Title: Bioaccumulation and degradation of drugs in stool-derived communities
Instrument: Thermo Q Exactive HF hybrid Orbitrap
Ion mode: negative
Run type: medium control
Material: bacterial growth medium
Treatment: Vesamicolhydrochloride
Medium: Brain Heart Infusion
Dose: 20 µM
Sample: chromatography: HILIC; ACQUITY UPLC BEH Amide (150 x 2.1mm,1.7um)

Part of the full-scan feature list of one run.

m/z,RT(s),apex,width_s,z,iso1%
184.072,154,1.8e5,1,-,-
338.109,155,1.3e6,1,-,-
249.091,155,1.2e6,2,-,-
346.162,155,1.2e6,2,-,-
284.162,155,1.1e6,2,-,-
77.024,155,1.1e6,2,-,-
77.026,155,1.1e6,2,-,-
129.032,155,1.0e6,2,-,-
173.056,155,8.9e5,3,-,-
302.172,155,7.6e5,3,-,-
185.056,155,7.5e5,3,-,-
170.045,155,7.2e5,2,-,-
201.051,155,6.8e5,2,-,-
132.029,155,5.9e5,2,-,-
127.628,155,5.4e5,2,-,-
341.183,155,4.0e5,4,-,-
167.020,155,3.6e5,2,-,-
326.109,155,3.6e5,2,-,-
327.131,155,3.4e5,3,-,-
424.194,155,3.4e5,2,-,-
393.188,155,2.9e5,4,-,-
300.120,155,1.6e5,2,-,-
115.003,155,1.2e6,2,-,-
188.056,155,1.2e6,2,-,-
216.051,155,1.2e6,2,-,-
144.030,155,1.1e6,2,-,-
332.183,155,9.9e5,3,-,-
193.071,155,9.5e5,2,-,-
217.030,155,7.8e5,1,-,-
371.266,155,5.6e5,2,-,-
242.078,155,5.3e5,2,-,-
126.019,155,4.5e5,2,-,-
250.095,155,4.5e5,2,-,-
246.062,155,4.3e5,2,-,-
202.108,155,4.3e5,3,-,-
204.051,155,4.3e5,5,-,-
176.056,155,3.7e5,3,-,-
416.131,155,3.5e5,3,-,-
222.077,155,3.1e5,2,-,-
117.928,155,2.7e5,3,-,-
400.220,155,2.2e5,4,-,-
245.133,155,2.1e5,2,-,-
440.252,155,1.5e6,2,1,30
328.115,155,1.4e6,2,-,-
344.183,155,1.3e6,2,-,-
354.131,155,1.1e6,2,-,-
279.099,155,1.1e6,2,-,-
131.034,155,9.4e5,4,-,-
259.007,155,5.4e5,2,-,-
191.975,155,4.5e5,2,-,-
95.013,155,4.4e5,3,-,-
264.110,155,4.2e5,2,-,-
352.151,155,2.7e5,3,-,-
401.204,155,2.7e5,8,-,-
192.067,155,2.5e5,5,-,-
102.931,155,1.9e5,3,-,-
85.028,156,1.4e6,2,-,-
666.348,156,1.3e6,2,1,35
177.040,156,1.3e6,4,-,-
301.152,156,1.2e6,2,-,-
129.019,156,1.0e6,2,-,-
186.041,156,1.0e6,2,-,-
583.310,156,9.9e5,2,-,-
190.280,156,7.8e5,2,-,-
470.189,156,6.0e5,2,-,-
218.013,156,3.7e5,2,-,-
325.065,156,3.6e5,2,-,-
439.220,156,3.2e5,2,-,-
415.220,156,2.8e5,5,-,-
343.199,156,2.7e5,4,-,-
142.050,156,2.4e5,13,-,-
188.093,156,1.2e6,4,-,-
205.065,156,1.1e6,2,-,-
275.089,156,7.0e5,2,-,-
774.333,156,6.9e5,2,-,-
228.063,156,6.0e5,2,-,-
704.310,156,5.2e5,3,-,-
132.066,156,3.2e5,2,-,-
327.118,156,2.9e5,2,-,-
94.994,156,1.9e5,8,-,-
289.937,156,1.6e5,4,-,-
640.332,157,1.0e6,2,1,36
353.157,157,8.5e5,2,-,-
435.200,157,5.8e5,2,-,-
292.131,157,5.7e5,2,-,-
241.081,157,3.1e5,2,-,-
335.147,157,2.6e5,1,-,-
469.206,157,1.8e5,3,-,-
447.192,157,1.0e6,3,-,-
576.235,157,6.3e5,2,-,-
286.105,157,3.4e5,3,-,-
233.078,157,2.6e5,2,-,-
399.273,157,2.5e5,3,-,-
333.973,157,2.0e5,2,-,-
473.153,157,1.6e5,2,-,-
431.142,157,1.2e6,2,-,-
351.105,157,7.8e5,2,-,-
475.205,157,7.4e5,2,-,-
261.073,157,4.0e5,3,-,-
329.060,157,3.9e5,2,-,-
283.055,157,3.0e5,2,-,-
153.066,157,2.4e5,2,-,-
312.120,157,1.9e5,2,-,-
60.766,157,1.9e5,2,-,-
60.765,157,1.8e5,2,-,-
260.128,157,1.7e5,2,-,-
854.428,158,4.8e5,2,1,47
433.194,158,4.3e5,3,-,-
64.783,158,2.8e5,3,-,-
406.183,158,2.5e5,4,-,-
64.782,158,2.4e5,3,-,-
171.077,158,1.6e5,2,-,-
275.071,158,6.8e5,3,-,-
331.113,158,5.6e5,3,-,-
435.246,158,5.3e5,2,-,-
576.271,158,3.6e5,2,-,-
277.123,158,3.0e5,3,-,-
301.131,158,2.0e5,2,-,-
289.160,158,1.5e5,3,-,-
242.126,159,5.4e5,2,-,-
439.194,159,3.2e5,2,-,-
372.139,159,2.2e5,2,-,-
395.131,159,7.7e5,3,-,-
355.199,159,6.9e5,2,-,-
353.049,159,3.8e5,2,-,-
163.024,159,3.7e5,4,-,-
202.072,159,3.0e5,3,-,-
463.187,159,2.1e5,2,-,-
438.210,160,1.5e6,2,-,-
156.066,160,1.4e6,2,-,-
315.094,160,1.3e6,2,-,-
281.114,160,1.2e6,2,-,-
436.158,160,1.1e6,2,-,-
354.141,160,1.1e6,2,-,-
209.066,160,1.0e6,4,-,-
329.183,160,9.4e5,3,-,-
130.061,160,7.2e5,2,-,-
131.034,160,6.0e5,3,-,-
358.125,160,5.7e5,5,-,-
443.215,160,4.5e5,2,-,-
310.097,160,4.4e5,4,-,-
187.072,160,4.3e5,2,-,-
417.199,160,4.1e5,8,-,-
223.028,160,4.0e5,2,-,-
171.040,160,4.0e5,2,-,-
218.103,160,3.6e5,2,-,-
232.932,160,3.5e5,5,-,-
473.225,160,3.4e5,2,-,-
219.051,160,3.2e5,2,-,-
245.186,160,3.0e5,3,-,-
331.152,160,2.1e5,2,-,-
276.073,160,2.0e5,3,-,-
72.992,160,1.9e5,3,-,-
327.168,160,1.8e5,6,-,-
271.094,160,1.7e5,5,-,-
227.104,160,1.5e6,3,-,-
278.125,160,1.5e6,3,-,-
348.124,160,1.4e6,3,-,-
229.047,160,1.3e6,2,-,-
278.981,160,1.3e6,3,-,-
89.024,160,1.2e6,8,-,-
626.298,160,1.1e6,2,1,30
410.131,160,1.0e6,2,-,-
262.087,160,1.0e6,2,-,-
330.077,160,1.0e6,3,-,-
383.167,160,9.3e5,2,-,-
424.032,160,9.2e5,2,-,-
387.061,160,9.0e5,2,-,-
332.183,160,8.7e5,2,-,-
130.050,160,8.5e5,3,-,-
265.094,160,8.5e5,2,-,-
191.033,160,8.2e5,3,-,-
179.731,160,7.3e5,2,-,-
187.941,160,7.3e5,6,-,-
144.029,160,7.0e5,2,-,-
205.035,160,6.8e5,5,-,-
178.384,160,6.7e5,2,-,-
458.189,160,6.5e5,2,-,-
454.205,160,6.2e5,2,-,-
371.266,160,5.4e5,4,-,-
357.251,160,5.4e5,3,-,-
367.105,160,5.4e5,2,-,-
314.100,160,5.3e5,3,-,-
284.045,160,5.2e5,2,-,-
136.032,160,5.1e5,5,-,-
498.231,160,4.6e5,3,-,-
243.018,160,4.4e5,3,-,-
89.781,160,4.0e5,2,-,-
89.780,160,3.9e5,2,-,-
573.268,160,3.8e5,3,-,-
333.016,160,3.7e5,1,-,-
349.162,160,3.4e5,12,-,-
385.173,160,3.3e5,3,-,-
376.136,160,3.3e5,2,-,-
529.264,160,3.3e5,3,-,-
200.056,160,2.9e5,3,-,-
245.078,160,2.6e5,8,-,-
202.035,160,2.6e5,3,-,-
545.238,160,2.5e5,2,-,-
502.252,160,1.8e5,3,-,-
